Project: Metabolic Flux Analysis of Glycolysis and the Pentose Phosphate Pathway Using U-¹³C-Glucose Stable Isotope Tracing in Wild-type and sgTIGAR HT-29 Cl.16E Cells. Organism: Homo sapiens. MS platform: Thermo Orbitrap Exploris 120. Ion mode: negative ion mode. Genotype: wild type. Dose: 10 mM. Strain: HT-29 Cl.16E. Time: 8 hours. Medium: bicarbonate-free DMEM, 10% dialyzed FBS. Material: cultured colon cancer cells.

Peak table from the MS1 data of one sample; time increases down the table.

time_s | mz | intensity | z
307 | 378.0546 | 6.0e5 | -
307 | 112.0516 | 5.0e5 | -
307 | 236.0306 | 3.3e5 | -
307 | 473.0682 | 3.1e5 | -
307 | 158.0459 | 2.7e5 | -
307 | 779.0988 | 2.2e5 | 1
307 | 152.9959 | 1.7e6 | 1
307 | 78.9590 | 1.2e6 | -
307 | 925.1619 | 6.8e5 | 1
307 | 615.0924 | 6.8e5 | 1
307 | 770.1273 | 5.8e5 | 1
307 | 429.1045 | 4.1e5 | -
307 | 903.1811 | 3.4e5 | 1
307 | 272.0072 | 3.3e5 | -
307 | 852.1303 | 3.3e5 | 1
307 | 195.0510 | 3.2e5 | -
307 | 74.0248 | 3.0e5 | -
307 | 556.1648 | 2.7e5 | 1
307 | 454.0964 | 2.3e5 | -
307 | 704.0984 | 2.0e5 | -
307 | 555.0713 | 1.9e5 | -
307 | 688.1242 | 1.5e6 | 1
307 | 313.9739 | 5.8e5 | 1
307 | 666.1425 | 3.7e5 | 1
307 | 467.0604 | 3.3e5 | -
307 | 78.9581 | 2.0e5 | -
307 | 881.1982 | 1.8e5 | 1
307 | 713.0698 | 1.8e5 | -
308 | 202.0788 | 8.8e5 | 1
308 | 203.0867 | 5.8e5 | -
308 | 130.0874 | 3.4e5 | -
308 | 435.1732 | 3.2e5 | 1
308 | 771.2845 | 2.7e5 | 1
308 | 580.1650 | 2.2e5 | 1
308 | 318.0336 | 2.0e5 | -
308 | 568.2050 | 1.3e6 | 1
308 | 201.0711 | 7.4e5 | 1
308 | 697.0957 | 4.3e5 | -
308 | 400.0366 | 3.0e5 | -
308 | 443.1407 | 2.5e5 | 1
308 | 607.1839 | 1.1e6 | 1
308 | 194.9058 | 5.3e5 | -
308 | 179.0561 | 3.5e5 | -
308 | 324.0937 | 2.5e5 | -
308 | 624.0640 | 2.5e5 | 1
308 | 203.0231 | 2.4e5 | -
308 | 542.0608 | 4.2e5 | -
308 | 92.0344 | 1.9e5 | -
309 | 416.1448 | 6.7e5 | -
309 | 116.9286 | 8.5e5 | -
310 | 201.0255 | 1.5e6 | -
310 | 143.9915 | 6.5e5 | -
310 | 305.0231 | 6.9e5 | 1
310 | 543.9655 | 3.6e5 | -
310 | 217.0030 | 5.6e5 | -
311 | 194.9059 | 9.8e5 | -
311 | 74.0248 | 2.0e5 | -
311 | 78.9590 | 3.5e5 | -
311 | 469.0292 | 3.0e5 | 1
311 | 656.9967 | 2.2e5 | 1
311 | 492.9905 | 2.0e5 | 1
311 | 195.9058 | 1.8e5 | -
311 | 410.9873 | 3.1e5 | 1
311 | 345.0155 | 1.9e5 | 1
311 | 574.9936 | 2.5e5 | -
311 | 551.0324 | 2.4e5 | 1
311 | 565.9474 | 2.2e5 | -
312 | 143.9915 | 7.0e5 | -
312 | 387.0261 | 5.5e5 | -
312 | 223.0200 | 4.6e5 | -
312 | 116.9725 | 3.6e5 | -
312 | 203.0231 | 2.3e5 | -
313 | 78.9590 | 4.0e5 | -
313 | 119.9470 | 1.8e5 | -
313 | 514.0466 | 3.8e5 | 1
313 | 596.0498 | 2.1e5 | -
313 | 607.1843 | 1.9e5 | -
314 | 432.0435 | 7.4e5 | 1
314 | 463.9864 | 3.6e5 | 1
314 | 434.0500 | 2.6e5 | 1
314 | 350.0403 | 1.3e6 | -
314 | 521.9834 | 1.2e6 | 1
314 | 78.9590 | 9.2e5 | -
314 | 346.0557 | 8.0e5 | 1
314 | 352.0471 | 4.4e5 | 1
314 | 701.0880 | 3.5e5 | 1
314 | 410.0616 | 2.3e5 | -
314 | 603.9739 | 2.0e5 | -
314 | 351.0725 | 8.2e5 | -
314 | 681.1138 | 5.6e5 | -
314 | 216.9812 | 5.4e5 | -
314 | 334.0717 | 5.4e5 | -
314 | 352.0759 | 4.6e5 | 1
314 | 231.0445 | 2.1e5 | -
314 | 336.0784 | 2.1e5 | -
314 | 197.0568 | 2.0e5 | -
314 | 112.0517 | 5.9e5 | -
314 | 442.0171 | 4.0e5 | -
314 | 115.0037 | 2.7e5 | -
314 | 179.0406 | 2.0e5 | -
314 | 228.0990 | 1.8e5 | -
315 | 290.0728 | 1.8e6 | 1
315 | 78.9591 | 1.6e6 | -
315 | 143.0462 | 1.6e6 | -
315 | 128.0353 | 1.4e6 | 1
315 | 193.0263 | 8.9e5 | 1
315 | 344.0322 | 6.2e5 | 1
315 | 110.9853 | 5.1e5 | -
315 | 333.0753 | 3.2e5 | -
315 | 1010.1766 | 3.0e5 | -
315 | 683.1201 | 2.8e5 | -
315 | 673.0981 | 2.6e5 | -
315 | 615.1670 | 2.5e5 | -
315 | 406.0017 | 1.6e6 | 1
315 | 160.0074 | 1.5e6 | 1
315 | 657.1245 | 1.4e6 | 1
315 | 177.0339 | 1.4e6 | -
315 | 639.1563 | 1.3e6 | 1
315 | 276.1023 | 1.3e6 | -
315 | 325.9908 | 1.0e6 | -
315 | 256.0850 | 1.0e6 | 1
315 | 312.0857 | 9.1e5 | -
315 | 210.0884 | 7.0e5 | -
315 | 111.0088 | 6.9e5 | -
315 | 292.0794 | 5.7e5 | -
315 | 613.1601 | 5.2e5 | -
315 | 179.0462 | 4.8e5 | -
315 | 76.5196 | 4.3e5 | -
315 | 258.0917 | 3.8e5 | -
315 | 195.0332 | 3.3e5 | -
315 | 964.2077 | 3.2e5 | 1
315 | 651.1162 | 2.8e5 | -
315 | 969.2227 | 2.5e5 | 1
315 | 682.1162 | 2.4e5 | -
315 | 212.0951 | 2.4e5 | -
315 | 968.2197 | 2.4e5 | -
315 | 196.0365 | 2.3e5 | -
315 | 146.0459 | 2.1e5 | -
315 | 663.1449 | 2.1e5 | 1
315 | 695.0802 | 2.0e5 | -
315 | 173.0091 | 1.8e5 | -
315 | 203.0866 | 1.4e6 | -
315 | 277.1055 | 4.9e5 | 1
315 | 408.0084 | 4.8e5 | 1
315 | 986.1889 | 4.1e5 | 1
315 | 990.2020 | 2.5e5 | -
315 | 293.0827 | 2.4e5 | -
315 | 112.0121 | 2.2e5 | -
315 | 87.0087 | 1.9e5 | -
315 | 391.0929 | 1.0e6 | 1
315 | 659.1319 | 9.0e5 | 1
315 | 332.0720 | 8.8e5 | -
315 | 679.1061 | 8.2e5 | 1
315 | 133.0143 | 7.4e5 | -
315 | 382.1216 | 3.3e5 | -
315 | 130.0421 | 2.9e5 | -
315 | 74.0247 | 2.9e5 | -
315 | 135.0210 | 2.3e5 | -
315 | 684.1229 | 2.3e5 | -
315 | 1008.1714 | 2.2e5 | -
315 | 346.0392 | 2.2e5 | -
315 | 410.0150 | 2.1e5 | -
315 | 171.0411 | 2.0e5 | -
315 | 93.0094 | 1.9e5 | -
315 | 145.0529 | 1.8e5 | -
316 | 161.0455 | 1.2e6 | 1
316 | 134.8947 | 5.1e5 | -
316 | 101.0608 | 2.0e5 | -
316 | 201.0255 | 1.5e6 | -
316 | 267.0721 | 3.4e5 | -
316 | 669.1344 | 8.0e5 | 1
316 | 664.1176 | 7.3e5 | 1
316 | 271.4728 | 5.3e5 | 2
316 | 167.0657 | 4.1e5 | -
316 | 99.0452 | 4.1e5 | -
316 | 703.0955 | 2.2e5 | -
316 | 366.0143 | 2.2e5 | -
316 | 165.0590 | 2.1e5 | -
316 | 101.0244 | 2.0e5 | -
316 | 674.1511 | 4.4e5 | 1
316 | 514.0465 | 3.7e5 | 1
317 | 194.9058 | 8.4e5 | -
318 | 116.9725 | 2.2e5 | -
318 | 146.9660 | 1.5e6 | -
318 | 154.0622 | 7.6e5 | -
318 | 321.1303 | 3.9e5 | 1
318 | 239.0398 | 3.4e5 | 1
318 | 305.0231 | 3.2e5 | -
318 | 387.0262 | 2.3e5 | -
318 | 203.0230 | 2.1e5 | -
318 | 143.9915 | 2.9e5 | -
318 | 223.0200 | 2.1e5 | -
318 | 194.9058 | 6.0e5 | -
319 | 340.0584 | 2.7e5 | 1
319 | 644.0392 | 3.3e5 | 1
319 | 148.0524 | 3.2e5 | -
319 | 654.0728 | 2.1e5 | 1
319 | 134.8947 | 5.3e5 | -
319 | 694.1172 | 4.4e5 | 1
319 | 744.1053 | 4.1e5 | 1
319 | 572.0693 | 3.7e5 | 1
319 | 649.0558 | 3.4e5 | 1
319 | 203.0231 | 2.4e5 | -
319 | 73.5673 | 2.3e5 | -
319 | 193.0261 | 2.1e5 | -
320 | 150.0593 | 1.0e6 | -
320 | 567.0526 | 7.5e5 | 1
320 | 191.0197 | 7.3e5 | -
320 | 684.0838 | 7.0e5 | 1
320 | 149.0559 | 6.5e5 | -
320 | 689.1006 | 6.5e5 | 1
320 | 562.0357 | 6.5e5 | 1
320 | 130.0420 | 4.7e5 | -
320 | 749.1219 | 3.8e5 | 1
320 | 147.0490 | 2.6e5 | -
320 | 74.1247 | 2.6e5 | -
320 | 322.0900 | 8.0e5 | -
320 | 549.0841 | 7.2e5 | -
320 | 544.0673 | 5.3e5 | -
320 | 548.0805 | 4.4e5 | -
320 | 168.0277 | 4.2e5 | -
320 | 754.1387 | 2.8e5 | 1
320 | 418.0018 | 2.0e5 | -
320 | 172.0410 | 1.9e5 | -
320 | 231.0235 | 5.8e5 | -
320 | 195.0328 | 5.0e5 | -
320 | 671.1321 | 4.3e5 | -
320 | 170.0344 | 3.9e5 | -
320 | 323.0934 | 3.4e5 | 1
320 | 666.1155 | 3.1e5 | -
320 | 233.0302 | 3.1e5 | -
320 | 235.0369 | 3.0e5 | -
320 | 250.0309 | 2.3e5 | -
320 | 136.8917 | 2.0e5 | -
321 | 133.0143 | 1.1e6 | -
321 | 836.1536 | 6.6e5 | 1
321 | 106.0694 | 1.7e6 | -
321 | 858.1351 | 4.6e5 | 1
321 | 195.0510 | 4.0e5 | -
321 | 421.1577 | 3.8e5 | -
321 | 814.1717 | 3.0e5 | -
321 | 114.0188 | 3.0e5 | -
321 | 74.0248 | 2.5e5 | -
321 | 809.1552 | 2.3e5 | -
321 | 308.0986 | 2.1e5 | -
321 | 227.9605 | 1.8e5 | -
321 | 100.9336 | 1.8e6 | -
321 | 132.0302 | 1.5e6 | -
321 | 195.0331 | 1.1e6 | -
321 | 831.1370 | 5.6e5 | 1
321 | 841.1705 | 5.4e5 | 1
321 | 116.0256 | 2.4e5 | -
321 | 174.9885 | 2.2e5 | -
321 | 183.9707 | 1.6e6 | 1
321 | 231.0986 | 7.9e5 | -
321 | 361.0516 | 6.5e5 | -
321 | 359.0448 | 6.3e5 | -
321 | 186.9808 | 5.6e5 | -
321 | 245.9711 | 5.4e5 | -
321 | 147.0431 | 5.0e5 | -
321 | 171.0379 | 4.6e5 | -
321 | 324.1112 | 4.0e5 | 1
321 | 835.1508 | 3.4e5 | -
321 | 853.1187 | 3.4e5 | 1
321 | 158.9391 | 3.4e5 | -
321 | 194.9969 | 3.1e5 | -
321 | 838.1604 | 3.0e5 | 1
321 | 530.0863 | 2.4e5 | -
321 | 100.0404 | 1.8e5 | -
322 | 318.0910 | 1.7e6 | -
322 | 321.1012 | 1.4e6 | -
322 | 339.0695 | 1.2e6 | -
322 | 90.0471 | 1.1e6 | -
322 | 322.1046 | 1.1e6 | -
322 | 337.0629 | 1.1e6 | 1
322 | 341.0763 | 9.1e5 | -
322 | 451.0963 | 5.6e5 | -
322 | 323.1078 | 4.5e5 | -
322 | 173.0446 | 3.7e5 | -
322 | 532.0936 | 3.0e5 | -
322 | 265.1480 | 2.8e5 | -
322 | 819.1880 | 2.5e5 | -
322 | 453.1027 | 2.4e5 | -
322 | 345.0895 | 2.2e5 | -
322 | 203.0741 | 2.2e5 | -
322 | 357.0502 | 2.1e5 | -
322 | 188.0021 | 2.0e5 | -
322 | 367.0715 | 2.0e5 | -
322 | 170.0345 | 1.1e6 | -
322 | 185.9774 | 1.0e6 | 1
322 | 363.0582 | 6.0e5 | -
322 | 340.0729 | 5.6e5 | -
322 | 192.0231 | 5.1e5 | -
322 | 187.9842 | 4.7e5 | -
322 | 92.0345 | 3.1e5 | -
322 | 362.0550 | 3.0e5 | -
322 | 365.0650 | 2.7e5 | -
322 | 184.9709 | 2.5e5 | -
322 | 377.0255 | 2.3e5 | -
322 | 533.0969 | 2.3e5 | -
322 | 375.0188 | 2.1e5 | -
322 | 444.0797 | 2.1e5 | -
322 | 193.0354 | 2.0e5 | -
322 | 118.0138 | 1.9e6 | -
322 | 203.0866 | 1.7e6 | -
322 | 200.9863 | 1.3e6 | -
322 | 342.0796 | 8.5e5 | -
322 | 172.0413 | 7.8e5 | -
322 | 343.0829 | 6.6e5 | -
322 | 165.9602 | 4.9e5 | -
322 | 442.0731 | 4.8e5 | -
322 | 364.0617 | 4.6e5 | -
322 | 129.0194 | 4.3e5 | -
322 | 87.0088 | 4.2e5 | -
322 | 344.0864 | 3.9e5 | -
322 | 85.0295 | 3.2e5 | -
322 | 247.9779 | 3.0e5 | -
322 | 403.5556 | 3.0e5 | -
322 | 466.0617 | 2.5e5 | -
322 | 249.9846 | 2.2e5 | -
322 | 228.0364 | 2.2e5 | -
322 | 543.9528 | 1.8e5 | -
322 | 353.0369 | 1.8e5 | -
322 | 191.0227 | 1.8e5 | -
322 | 607.0261 | 1.8e5 | -
322 | 303.0721 | 1.7e6 | -
322 | 301.0654 | 1.6e6 | 1
322 | 201.0711 | 1.4e6 | 1
322 | 306.0821 | 1.3e6 | -
322 | 305.0788 | 1.2e6 | -
322 | 119.0170 | 1.2e6 | -
322 | 304.0754 | 1.1e6 | -
322 | 196.0365 | 1.0e6 | -
322 | 307.0855 | 7.3e5 | -
322 | 194.0298 | 6.0e5 | -
322 | 372.9633 | 5.3e5 | -
322 | 330.0766 | 4.8e5 | -
322 | 327.0606 | 4.6e5 | -
322 | 308.0888 | 4.4e5 | -
322 | 379.1357 | 4.2e5 | -
322 | 72.0172 | 4.2e5 | -
322 | 224.0872 | 3.4e5 | -
322 | 464.0550 | 3.0e5 | -
322 | 632.2042 | 2.9e5 | -
322 | 309.0922 | 2.5e5 | -
322 | 209.0681 | 2.2e5 | -
322 | 332.0832 | 2.2e5 | -
322 | 93.0207 | 1.8e5 | -
323 | 221.0771 | 1.5e6 | 1
323 | 112.0122 | 8.1e5 | -
323 | 197.0399 | 4.5e5 | -
323 | 347.0358 | 4.2e5 | -
323 | 204.0514 | 4.0e5 | -
323 | 118.0331 | 3.9e5 | -
323 | 328.0641 | 3.9e5 | -
323 | 326.0574 | 3.6e5 | -
323 | 349.0426 | 3.6e5 | -
323 | 345.0291 | 3.5e5 | -
323 | 207.0614 | 3.5e5 | -
323 | 810.1249 | 2.6e5 | -
323 | 175.0159 | 2.1e5 | -
323 | 114.0198 | 1.6e6 | -
323 | 71.0139 | 1.5e6 | -
323 | 117.0298 | 9.5e5 | -
323 | 223.0838 | 8.9e5 | -
323 | 407.0674 | 5.6e5 | -
323 | 325.0540 | 5.3e5 | -
323 | 428.0577 | 4.9e5 | -
323 | 225.0906 | 3.9e5 | -
323 | 348.0392 | 3.2e5 | -
323 | 350.0460 | 3.0e5 | -
323 | 430.0642 | 2.8e5 | -
323 | 226.0939 | 2.8e5 | -
323 | 431.0676 | 2.4e5 | -
323 | 815.1419 | 2.2e5 | -
323 | 450.0395 | 1.9e5 | -
323 | 476.1391 | 1.8e5 | -
323 | 141.0169 | 1.7e6 | -
323 | 119.0171 | 1.3e6 | -
323 | 173.0091 | 1.1e6 | -
323 | 116.0265 | 8.6e5 | -
323 | 73.0206 | 7.8e5 | -
323 | 404.5589 | 5.3e5 | 2
323 | 72.0091 | 2.4e5 | -
323 | 218.0671 | 2.2e5 | -
323 | 248.9689 | 1.9e5 | -
324 | 195.0331 | 1.2e6 | -
324 | 74.0239 | 6.5e5 | -
324 | 335.0271 | 5.3e5 | -
324 | 78.9590 | 4.5e5 | -
324 | 137.0445 | 4.0e5 | -
324 | 144.9792 | 2.6e5 | -
324 | 305.0449 | 2.6e5 | -
324 | 491.0497 | 2.4e5 | -
324 | 292.0665 | 1.6e6 | -
324 | 265.0330 | 1.4e6 | -
324 | 293.0699 | 1.4e6 | -
324 | 334.0237 | 8.6e5 | -
324 | 294.0733 | 8.4e5 | 1
324 | 312.0417 | 7.9e5 | -
